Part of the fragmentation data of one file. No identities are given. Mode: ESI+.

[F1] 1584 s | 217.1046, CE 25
Mz 80.9479 Int 1
Mz 217.1047 Int 100

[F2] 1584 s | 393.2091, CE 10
Mz 392.1968 Int 3
Mz 392.2916 Int 4
Mz 392.3605 Int 3
Mz 392.3887 Int 1
Mz 393.2093 Int 100
Mz 393.2962 Int 4

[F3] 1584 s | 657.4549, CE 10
Mz 657.4548 Int 100

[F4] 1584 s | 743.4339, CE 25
Mz 89.0595 Int 12
Mz 133.0857 Int 9
Mz 184.0730 Int 100
Mz 311.2942 Int 15
Mz 743.4324 Int 38

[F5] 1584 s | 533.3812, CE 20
Mz 184.0732 Int 1
Mz 195.0992 Int 1
Mz 253.1412 Int 1
Mz 321.2399 Int 3
Mz 361.2711 Int 1
Mz 533.3811 Int 100

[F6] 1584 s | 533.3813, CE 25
Mz 81.0698 Int 1
Mz 104.1070 Int 1
Mz 184.0734 Int 2
Mz 195.0992 Int 6
Mz 213.1485 Int 1
Mz 235.1304 Int 1
Mz 253.1411 Int 1
Mz 321.2399 Int 12
Mz 322.2432 Int 1
Mz 339.2896 Int 1
Mz 361.2713 Int 6
Mz 362.2742 Int 1
Mz 533.3812 Int 100

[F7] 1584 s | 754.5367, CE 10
Mz 184.0723 Int 8
Mz 613.5538 Int 1
Mz 754.5351 Int 100

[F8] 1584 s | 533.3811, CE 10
Mz 533.3811 Int 100
Mz 533.4178 Int 1

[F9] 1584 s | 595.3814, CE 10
Mz 595.3813 Int 100

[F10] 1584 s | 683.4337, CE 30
Mz 683.4335 Int 100

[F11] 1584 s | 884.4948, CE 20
Mz 86.0966 Int 21
Mz 89.0599 Int 7
Mz 133.0860 Int 8
Mz 184.0733 Int 28
Mz 227.2005 Int 35
Mz 242.0084 Int 7
Mz 260.0191 Int 8
Mz 285.9984 Int 100
Mz 304.0089 Int 19
Mz 327.0246 Int 10
Mz 363.1827 Int 5
Mz 478.3289 Int 66
Mz 479.3319 Int 9
Mz 523.1752 Int 7
Mz 526.3288 Int 72
Mz 527.3325 Int 14
Mz 534.2486 Int 9
Mz 552.2592 Int 7
Mz 582.2487 Int 10
Mz 657.4389 Int 8
Mz 838.4890 Int 6
Mz 840.5035 Int 5
Mz 884.4946 Int 23

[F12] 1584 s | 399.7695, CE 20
Mz 184.0726 Int 14
Mz 264.2681 Int 5
Mz 271.1536 Int 9
Mz 313.2046 Int 11
Mz 321.2097 Int 59
Mz 322.2131 Int 10
Mz 339.2203 Int 100
Mz 340.2238 Int 17
Mz 357.2308 Int 4
Mz 359.1668 Int 6
Mz 362.2364 Int 21
Mz 399.7696 Int 7

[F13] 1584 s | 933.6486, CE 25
Mz 86.0964 Int 8
Mz 104.1068 Int 6
Mz 146.9815 Int 2
Mz 184.0732 Int 42
Mz 185.0763 Int 2
Mz 227.2005 Int 17
Mz 228.2037 Int 17
Mz 229.2065 Int 8
Mz 230.2089 Int 2
Mz 283.0188 Int 15
Mz 283.2627 Int 4
Mz 286.9901 Int 11
Mz 305.9802 Int 2
Mz 933.6485 Int 100

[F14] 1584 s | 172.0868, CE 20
Mz 57.0698 Int 2
Mz 69.0698 Int 1
Mz 70.0650 Int 1
Mz 72.0443 Int 1
Mz 72.0806 Int 1
Mz 73.0283 Int 1
Mz 84.0444 Int 1
Mz 86.0600 Int 1
Mz 89.0708 Int 1
Mz 112.0756 Int 1
Mz 126.0913 Int 3
Mz 126.1276 Int 1
Mz 128.0707 Int 1
Mz 130.0499 Int 2
Mz 130.0862 Int 1
Mz 154.0862 Int 1
Mz 154.1226 Int 1
Mz 172.0870 Int 100

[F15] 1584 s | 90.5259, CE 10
Mz 72.0808 Int 100

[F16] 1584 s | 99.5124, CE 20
Mz 56.0495 Int 4
Mz 57.9349 Int 100
Mz 58.0288 Int 5
Mz 82.0652 Int 5

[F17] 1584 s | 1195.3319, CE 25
Mz 86.0915 Int 46
Mz 104.1021 Int 7
Mz 146.9770 Int 23
Mz 184.0687 Int 8
Mz 198.0845 Int 12
Mz 478.3260 Int 8
Mz 526.3261 Int 8
Mz 599.5010 Int 8
Mz 621.4824 Int 80
Mz 622.4858 Int 26
Mz 745.4752 Int 65
Mz 746.4787 Int 23
Mz 804.5485 Int 100
Mz 805.5522 Int 39
Mz 806.5543 Int 5

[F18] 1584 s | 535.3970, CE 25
Mz 89.0598 Int 7
Mz 121.0649 Int 8
Mz 133.0860 Int 5
Mz 165.0911 Int 5
Mz 253.1412 Int 6
Mz 255.1569 Int 100
Mz 256.1602 Int 9
Mz 283.1881 Int 57
Mz 284.1915 Int 6
Mz 299.0619 Int 6
Mz 319.2244 Int 5
Mz 339.2508 Int 5
Mz 535.3970 Int 84

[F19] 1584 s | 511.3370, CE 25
Mz 62.9819 Int 4
Mz 71.0857 Int 2
Mz 87.0442 Int 4
Mz 89.0598 Int 14
Mz 131.0705 Int 2
Mz 133.0860 Int 18
Mz 177.1123 Int 7
Mz 231.0969 Int 49
Mz 232.1001 Int 3
Mz 259.1283 Int 11
Mz 289.1755 Int 2
Mz 327.2014 Int 14
Mz 343.2223 Int 3
Mz 469.3782 Int 8
Mz 470.1436 Int 5
Mz 470.3807 Int 4
Mz 471.1370 Int 7
Mz 488.1540 Int 3
Mz 489.1472 Int 4
Mz 511.3376 Int 100

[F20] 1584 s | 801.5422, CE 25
Mz 86.0934 Int 10
Mz 184.0706 Int 100
Mz 185.0741 Int 7
Mz 313.2715 Int 5
Mz 478.3275 Int 41
Mz 479.3310 Int 9
Mz 502.2933 Int 5
Mz 526.3277 Int 39
Mz 527.3311 Int 10
Mz 545.3014 Int 4
Mz 599.5024 Int 8
Mz 649.4217 Int 5
Mz 673.4219 Int 11
Mz 673.9234 Int 9
Mz 801.5532 Int 6

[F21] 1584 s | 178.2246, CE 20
Mz 95.0604 Int 13
Mz 97.0396 Int 5
Mz 114.9715 Int 8
Mz 119.0855 Int 6
Mz 127.9798 Int 9
Mz 136.0747 Int 4
Mz 137.0821 Int 100
Mz 145.9904 Int 9
Mz 155.9747 Int 21

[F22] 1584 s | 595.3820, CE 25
Mz 81.0699 Int 2
Mz 83.0856 Int 2
Mz 86.0965 Int 1
Mz 95.0855 Int 3
Mz 97.1012 Int 2
Mz 104.1072 Int 12
Mz 109.1012 Int 2
Mz 121.1011 Int 1
Mz 123.1167 Int 1
Mz 125.0960 Int 1
Mz 184.0734 Int 28
Mz 185.0768 Int 2
Mz 264.2685 Int 1
Mz 279.2314 Int 2
Mz 405.3716 Int 2
Mz 595.3817 Int 100

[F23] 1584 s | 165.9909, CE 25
Mz 83.0604 Int 11
Mz 84.9458 Int 6
Mz 86.0965 Int 54
Mz 97.9536 Int 6
Mz 98.9614 Int 18
Mz 98.9843 Int 24
Mz 102.9564 Int 10
Mz 115.9642 Int 83
Mz 116.9719 Int 39
Mz 119.0855 Int 4
Mz 120.0808 Int 32
Mz 122.0714 Int 9
Mz 123.0666 Int 4
Mz 123.0917 Int 4
Mz 124.0870 Int 47
Mz 124.9998 Int 100
Mz 126.9674 Int 4
Mz 133.9747 Int 5
Mz 137.0960 Int 10
Mz 138.1027 Int 13
Mz 139.9880 Int 8
Mz 148.0869 Int 6
Mz 156.9907 Int 4

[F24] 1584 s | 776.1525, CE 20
Mz 89.0593 Int 12
Mz 133.0856 Int 17
Mz 146.9812 Int 5
Mz 177.1118 Int 8
Mz 184.0729 Int 100
Mz 185.0765 Int 6
Mz 478.3293 Int 7

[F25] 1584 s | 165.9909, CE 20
Mz 83.0604 Int 8
Mz 86.0965 Int 33
Mz 98.9613 Int 7
Mz 98.9842 Int 10
Mz 102.9563 Int 5
Mz 115.9641 Int 85
Mz 116.9719 Int 15
Mz 120.0808 Int 27
Mz 122.0714 Int 6
Mz 124.0870 Int 37
Mz 124.9998 Int 100
Mz 125.9722 Int 4
Mz 133.9746 Int 5
Mz 137.0962 Int 5
Mz 138.1028 Int 8
Mz 148.0870 Int 5
Mz 156.9907 Int 4

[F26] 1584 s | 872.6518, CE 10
Mz 86.0964 Int 3
Mz 184.0734 Int 64
Mz 854.5684 Int 4
Mz 872.6511 Int 100

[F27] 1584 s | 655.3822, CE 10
Mz 184.0730 Int 3
Mz 655.3818 Int 100

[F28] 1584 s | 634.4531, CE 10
Mz 52.0579 Int 1
Mz 81.0695 Int 1
Mz 95.0853 Int 1
Mz 107.0851 Int 1
Mz 109.1006 Int 1
Mz 119.0849 Int 3
Mz 121.1009 Int 1
Mz 133.0854 Int 5
Mz 135.1167 Int 1
Mz 161.9144 Int 1
Mz 177.1111 Int 4
Mz 184.0727 Int 14
Mz 212.1869 Int 1
Mz 217.1955 Int 1
Mz 249.2659 Int 1
Mz 264.2681 Int 12
Mz 265.2718 Int 9
Mz 287.2725 Int 1
Mz 291.2319 Int 1
Mz 305.2836 Int 8
Mz 306.2873 Int 1
Mz 307.2987 Int 10
Mz 310.9314 Int 1
Mz 335.2577 Int 7
Mz 339.2890 Int 9
Mz 340.2930 Int 1
Mz 423.3258 Int 1
Mz 520.0679 Int 1
Mz 532.1685 Int 1
Mz 546.8033 Int 1
Mz 567.2664 Int 1
Mz 594.0755 Int 1
Mz 595.3786 Int 1
Mz 615.6267 Int 5
Mz 617.4244 Int 14
Mz 634.4533 Int 100

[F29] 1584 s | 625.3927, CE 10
Mz 133.0857 Int 4
Mz 485.3464 Int 3
Mz 625.3922 Int 100

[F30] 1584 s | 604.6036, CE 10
Mz 134.8854 Int 1
Mz 184.0722 Int 1
Mz 264.2681 Int 3
Mz 586.5918 Int 2
Mz 604.6031 Int 100

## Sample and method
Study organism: Homo sapiens
Title: Recurrent unidentified spectra of human plasma (consensus spectra)
